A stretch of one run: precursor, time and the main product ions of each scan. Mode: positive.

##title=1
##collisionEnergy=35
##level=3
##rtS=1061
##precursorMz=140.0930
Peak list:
pic 54.5346 / 93
pic 62.9315 / 94
pic 87.3179 / 100
pic 88.5336 / 84

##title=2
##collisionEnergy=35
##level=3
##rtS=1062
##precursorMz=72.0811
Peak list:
pic 54.0626 / 33
pic 55.0549 / 47
pic 56.4367 / 29
pic 57.0576 / 40
pic 63.9661 / 34
pic 68.0389 / 31
pic 72.0814 / 100

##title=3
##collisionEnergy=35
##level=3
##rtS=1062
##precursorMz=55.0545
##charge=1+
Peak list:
pic 50.2640 / 86
pic 50.4931 / 96
pic 51.0691 / 100
pic 53.2221 / 99

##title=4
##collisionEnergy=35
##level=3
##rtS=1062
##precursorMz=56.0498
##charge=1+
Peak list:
pic 50.7253 / 95
pic 51.8529 / 100
pic 52.2792 / 84
pic 53.6548 / 85

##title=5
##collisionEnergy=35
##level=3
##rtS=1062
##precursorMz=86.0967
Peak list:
pic 52.3642 / 88
pic 57.4869 / 100
pic 59.6852 / 95
pic 61.0896 / 88
pic 61.8285 / 99
pic 68.5662 / 99
pic 70.4966 / 88

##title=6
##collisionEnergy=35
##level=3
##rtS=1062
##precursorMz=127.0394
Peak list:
pic 64.9967 / 32
pic 98.2092 / 30
pic 127.0396 / 100

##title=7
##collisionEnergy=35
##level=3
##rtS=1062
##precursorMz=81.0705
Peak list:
pic 50.3605 / 68
pic 52.0846 / 81
pic 53.6164 / 77
pic 53.8461 / 90
pic 54.6628 / 73
pic 56.5930 / 79
pic 58.2636 / 70
pic 58.3497 / 81
pic 59.6459 / 83
pic 60.6682 / 100
pic 62.5781 / 77
pic 68.0497 / 70
pic 72.0114 / 75
pic 72.9919 / 81
pic 75.8811 / 72
pic 77.5330 / 84
pic 78.2322 / 65

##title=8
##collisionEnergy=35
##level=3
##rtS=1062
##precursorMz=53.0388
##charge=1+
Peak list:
pic 50.0748 / 90
pic 51.0391 / 100
pic 51.3187 / 93

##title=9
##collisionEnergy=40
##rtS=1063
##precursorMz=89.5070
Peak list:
pic 71.9408 / 38
pic 72.0811 / 34
pic 72.9375 / 100

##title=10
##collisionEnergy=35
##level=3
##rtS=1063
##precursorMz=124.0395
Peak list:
pic 68.6959 / 11
pic 69.8557 / 9
pic 78.0344 / 27
pic 80.0499 / 51
pic 96.0444 / 17
pic 124.0399 / 100

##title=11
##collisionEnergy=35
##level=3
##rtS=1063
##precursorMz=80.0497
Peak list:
pic 53.0389 / 20
pic 80.0497 / 100

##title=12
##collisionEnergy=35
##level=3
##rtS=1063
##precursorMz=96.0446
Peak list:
pic 68.0503 / 10
pic 78.0342 / 22
pic 96.0443 / 100

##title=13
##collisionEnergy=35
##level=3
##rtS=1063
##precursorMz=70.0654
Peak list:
pic 52.6144 / 9
pic 63.9494 / 9
pic 70.0653 / 100

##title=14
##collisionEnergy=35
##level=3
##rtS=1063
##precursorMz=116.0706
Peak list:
pic 54.8676 / 82
pic 56.2277 / 76
pic 56.4706 / 82
pic 57.4043 / 65
pic 57.5531 / 77
pic 58.3650 / 70
pic 58.8522 / 67
pic 60.3104 / 86
pic 60.3942 / 71
pic 60.7257 / 100
pic 60.9071 / 75
pic 70.4439 / 78
pic 78.6369 / 87
pic 81.7059 / 69
pic 83.1764 / 72
pic 88.9477 / 77
pic 89.9560 / 76
pic 91.9563 / 86
pic 107.9058 / 79

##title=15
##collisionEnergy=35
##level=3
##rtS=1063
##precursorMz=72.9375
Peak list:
pic 58.4440 / 100
pic 62.0375 / 98

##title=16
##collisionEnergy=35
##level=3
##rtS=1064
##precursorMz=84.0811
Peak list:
pic 55.0545 / 8
pic 56.0497 / 57
pic 58.7066 / 5
pic 82.0654 / 8
pic 84.0810 / 100

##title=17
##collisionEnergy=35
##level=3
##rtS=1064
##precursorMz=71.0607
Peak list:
pic 55.0294 / 44
pic 56.0371 / 37
pic 57.6137 / 25
pic 71.0608 / 100

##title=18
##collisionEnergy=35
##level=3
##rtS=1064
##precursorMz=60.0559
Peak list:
pic 50.3913 / 93
pic 52.8748 / 97
pic 53.3678 / 100
pic 53.6899 / 89
pic 54.2268 / 79
pic 57.4785 / 90
pic 58.3443 / 85

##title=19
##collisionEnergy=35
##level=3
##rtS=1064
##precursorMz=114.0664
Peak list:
pic 50.8698 / 88
pic 56.2998 / 81
pic 60.3275 / 80
pic 62.2336 / 92
pic 64.0128 / 89
pic 65.1642 / 79
pic 66.9984 / 92
pic 67.3236 / 88
pic 72.3207 / 81
pic 77.8645 / 96
pic 81.9792 / 97
pic 83.2957 / 88
pic 84.0347 / 100
pic 85.6000 / 93
pic 89.4088 / 82
pic 93.6607 / 88
pic 94.7924 / 82
pic 95.4410 / 91
pic 107.3203 / 87
pic 110.4039 / 94
pic 111.0231 / 76

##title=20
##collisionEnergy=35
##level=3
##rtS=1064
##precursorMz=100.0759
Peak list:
pic 56.0499 / 43
pic 59.2686 / 23
pic 100.0761 / 100

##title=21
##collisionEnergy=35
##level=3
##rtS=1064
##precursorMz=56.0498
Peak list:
pic 56.0502 / 100

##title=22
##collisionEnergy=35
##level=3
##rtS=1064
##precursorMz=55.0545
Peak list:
pic 53.7795 / 97
pic 54.1055 / 90
pic 54.8786 / 79
pic 55.0966 / 100

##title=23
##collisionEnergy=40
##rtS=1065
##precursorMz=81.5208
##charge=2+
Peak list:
pic 56.9650 / 100
pic 58.5049 / 31
pic 67.5103 / 22
pic 79.0545 / 23
pic 125.0144 / 12
pic 162.8649 / 13

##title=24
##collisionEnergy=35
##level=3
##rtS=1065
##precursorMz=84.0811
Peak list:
pic 50.8272 / 86
pic 51.8035 / 78
pic 52.1926 / 100
pic 52.1986 / 94
pic 52.2044 / 76
pic 53.4101 / 83
pic 53.8313 / 75
pic 55.6854 / 93
pic 59.2401 / 83
pic 59.6753 / 82
pic 59.9853 / 72
pic 61.6960 / 77
pic 61.9028 / 86
pic 62.5827 / 79
pic 62.9262 / 72
pic 63.6650 / 84
pic 63.9406 / 77
pic 67.6059 / 99
pic 68.9618 / 84
pic 69.9949 / 78
pic 71.0905 / 83
pic 72.9942 / 80

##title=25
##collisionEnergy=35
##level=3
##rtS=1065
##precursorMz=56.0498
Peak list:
pic 50.7791 / 91
pic 51.6438 / 100
pic 52.2832 / 92
pic 52.3692 / 87

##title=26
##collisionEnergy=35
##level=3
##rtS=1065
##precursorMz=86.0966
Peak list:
pic 50.8168 / 34
pic 51.7950 / 37
pic 52.2817 / 27
pic 52.9637 / 35
pic 53.2286 / 31
pic 53.6158 / 31
pic 54.1448 / 30
pic 57.8388 / 36
pic 59.0056 / 34
pic 60.2030 / 28
pic 61.8361 / 31
pic 62.0088 / 38
pic 62.5533 / 36
pic 65.3253 / 32
pic 65.4421 / 39
pic 66.9289 / 36
pic 71.8897 / 31
pic 71.9266 / 36
pic 74.3736 / 34
pic 80.6900 / 34
pic 81.8042 / 31
pic 86.0966 / 100

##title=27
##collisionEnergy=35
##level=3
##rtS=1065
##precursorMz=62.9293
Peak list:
pic 62.9296 / 100

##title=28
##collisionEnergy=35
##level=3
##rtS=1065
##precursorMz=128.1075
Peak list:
pic 54.4236 / 82
pic 59.6270 / 74
pic 62.9497 / 70
pic 64.2663 / 79
pic 65.8045 / 75
pic 76.8352 / 72
pic 77.0423 / 74
pic 77.8638 / 72
pic 79.0245 / 100
pic 79.7854 / 84
pic 81.6842 / 74
pic 88.1510 / 80
pic 97.4671 / 72
pic 101.4807 / 78
pic 105.3906 / 84
pic 107.6669 / 88
pic 108.6550 / 80
pic 115.9483 / 85
pic 123.5314 / 75

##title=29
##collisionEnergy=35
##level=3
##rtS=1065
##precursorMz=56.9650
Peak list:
pic 53.3756 / 100
pic 53.5541 / 81
pic 56.9655 / 92

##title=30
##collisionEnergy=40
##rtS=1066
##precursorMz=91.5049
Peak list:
pic 52.6184 / 18
pic 59.6746 / 20
pic 59.9304 / 100

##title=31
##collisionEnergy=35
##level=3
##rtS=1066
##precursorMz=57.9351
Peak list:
pic 57.7957 / 100

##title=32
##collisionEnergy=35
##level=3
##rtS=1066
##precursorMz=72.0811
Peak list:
pic 50.1919 / 64
pic 51.4082 / 78
pic 52.3235 / 65
pic 53.8595 / 100
pic 53.9638 / 60
pic 58.1203 / 61
pic 58.2710 / 62
pic 58.6839 / 60
pic 59.2746 / 64
pic 59.3682 / 67
pic 61.0637 / 66
pic 61.9029 / 62
pic 61.9120 / 68
pic 63.6877 / 58
pic 64.4586 / 57

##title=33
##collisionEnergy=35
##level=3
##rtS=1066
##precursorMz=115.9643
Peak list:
pic 51.0317 / 76
pic 51.6041 / 96
pic 51.9448 / 81
pic 52.1187 / 80
pic 55.9258 / 78
pic 56.5098 / 82
pic 61.8174 / 93
pic 61.9587 / 88
pic 65.0269 / 76
pic 66.5899 / 85
pic 69.0059 / 85
pic 73.3844 / 98
pic 75.6300 / 78
pic 75.7565 / 80
pic 77.0949 / 78
pic 81.5189 / 82
pic 82.6140 / 92
pic 84.2191 / 99
pic 85.9360 / 90
pic 92.7633 / 93
pic 96.0575 / 81
pic 102.2480 / 87
pic 105.2349 / 100
pic 106.2517 / 82
pic 108.5345 / 91

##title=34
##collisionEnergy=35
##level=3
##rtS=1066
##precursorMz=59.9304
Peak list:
pic 50.9322 / 100
pic 57.1815 / 74

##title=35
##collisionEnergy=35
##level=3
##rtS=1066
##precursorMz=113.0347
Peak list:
pic 54.0285 / 65
pic 54.0559 / 65
pic 54.9648 / 76
pic 55.7937 / 92
pic 57.3709 / 100
pic 59.0012 / 94
pic 59.5758 / 82
pic 67.2856 / 81
pic 68.5881 / 76
pic 69.0030 / 84
pic 70.7235 / 82
pic 72.3829 / 79
pic 74.6005 / 74
pic 79.5736 / 88
pic 83.3122 / 79
pic 84.0790 / 85
pic 84.5715 / 80
pic 88.2225 / 98
pic 92.3552 / 87
pic 96.6871 / 75
pic 97.2458 / 87
pic 100.8963 / 72
pic 105.5855 / 92

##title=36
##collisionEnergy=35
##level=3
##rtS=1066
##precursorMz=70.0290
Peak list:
pic 52.6102 / 86
pic 70.0291 / 100

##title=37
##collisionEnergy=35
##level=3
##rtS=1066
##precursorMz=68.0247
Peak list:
pic 50.7564 / 55
pic 51.3040 / 58
pic 52.2800 / 55
pic 53.2966 / 61
pic 53.9698 / 53
pic 57.4704 / 57
pic 61.1335 / 56
pic 61.5378 / 54
pic 62.9079 / 54
pic 63.4108 / 68
pic 66.0383 / 55
pic 68.0248 / 100

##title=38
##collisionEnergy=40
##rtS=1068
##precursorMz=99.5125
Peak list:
pic 52.6989 / 71
pic 57.0451 / 100
pic 70.0028 / 68
pic 79.5586 / 70
pic 87.3982 / 72

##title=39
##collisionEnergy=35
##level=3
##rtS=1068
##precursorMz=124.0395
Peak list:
pic 50.5743 / 10
pic 78.0338 / 22
pic 80.0499 / 55
pic 83.0603 / 16
pic 84.8954 / 10
pic 124.0394 / 100

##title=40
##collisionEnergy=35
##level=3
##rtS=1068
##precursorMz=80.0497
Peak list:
pic 53.0390 / 20
pic 80.0498 / 100

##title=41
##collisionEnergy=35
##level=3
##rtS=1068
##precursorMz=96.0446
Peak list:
pic 68.0497 / 12
pic 78.0342 / 16
pic 96.0445 / 100

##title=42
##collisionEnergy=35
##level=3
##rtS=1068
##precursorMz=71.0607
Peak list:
pic 55.0293 / 39
pic 56.0371 / 65
pic 71.0609 / 100

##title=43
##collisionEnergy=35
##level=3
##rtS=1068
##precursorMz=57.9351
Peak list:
pic 51.0490 / 45
pic 57.9351 / 100

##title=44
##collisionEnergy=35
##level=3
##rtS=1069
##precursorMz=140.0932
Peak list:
pic 52.1253 / 70
pic 57.0269 / 70
pic 57.3660 / 75
pic 60.0430 / 61
pic 63.2875 / 76
pic 64.9142 / 56
pic 68.5508 / 63
pic 69.1195 / 61
pic 71.0604 / 72
pic 74.0461 / 69
pic 75.5126 / 78
pic 78.3558 / 63
pic 86.4833 / 75
pic 87.5405 / 75
pic 88.9225 / 69
pic 89.5531 / 60
pic 93.2617 / 70
pic 108.3234 / 67
pic 110.2585 / 62
pic 115.6540 / 64
pic 116.2179 / 63
pic 123.8489 / 78
pic 137.0438 / 69
pic 137.0771 / 65
pic 138.2347 / 100
pic 140.0944 / 93

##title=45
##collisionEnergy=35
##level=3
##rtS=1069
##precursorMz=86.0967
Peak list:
pic 50.9738 / 90
pic 51.8839 / 76
pic 52.4841 / 75
pic 53.0748 / 84
pic 54.4543 / 75
pic 58.4948 / 77
pic 60.6502 / 77
pic 60.8854 / 90
pic 65.9965 / 72
pic 66.4864 / 84
pic 67.7888 / 92
pic 68.1226 / 77
pic 69.0429 / 81
pic 72.6748 / 79
pic 73.0339 / 75
pic 75.3335 / 71
pic 75.9507 / 74
pic 78.4387 / 81
pic 79.1456 / 100
pic 82.6867 / 75
pic 84.1890 / 75

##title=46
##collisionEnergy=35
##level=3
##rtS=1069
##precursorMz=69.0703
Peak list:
pic 51.7820 / 87
pic 64.2591 / 100

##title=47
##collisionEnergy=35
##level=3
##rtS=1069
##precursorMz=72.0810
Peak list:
pic 55.0545 / 84
pic 57.0576 / 65
pic 69.2729 / 54
pic 72.0813 / 100

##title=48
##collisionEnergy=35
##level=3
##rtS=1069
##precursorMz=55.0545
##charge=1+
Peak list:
pic 51.9087 / 100
pic 52.4361 / 99

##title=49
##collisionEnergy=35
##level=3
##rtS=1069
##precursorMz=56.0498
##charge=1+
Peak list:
pic 50.0568 / 96
pic 52.8877 / 100
pic 56.0498 / 93

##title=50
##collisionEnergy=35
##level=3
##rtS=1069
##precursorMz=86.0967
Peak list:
pic 56.0910 / 100

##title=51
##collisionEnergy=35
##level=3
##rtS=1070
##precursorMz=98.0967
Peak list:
pic 69.5762 / 52
pic 98.0971 / 100

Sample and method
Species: Homo sapiens
Acquired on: Thermo Fusion Tribrid Orbitrap
Material: feces
Extract: 80% methanol with 0.1% formic acid
Run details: treatment: defined diet; chromatography: Reversed phase; BEH C18 column (2.1 × 100 mm, 1.7 µm particle size; )
Data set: Global profiling for human feces
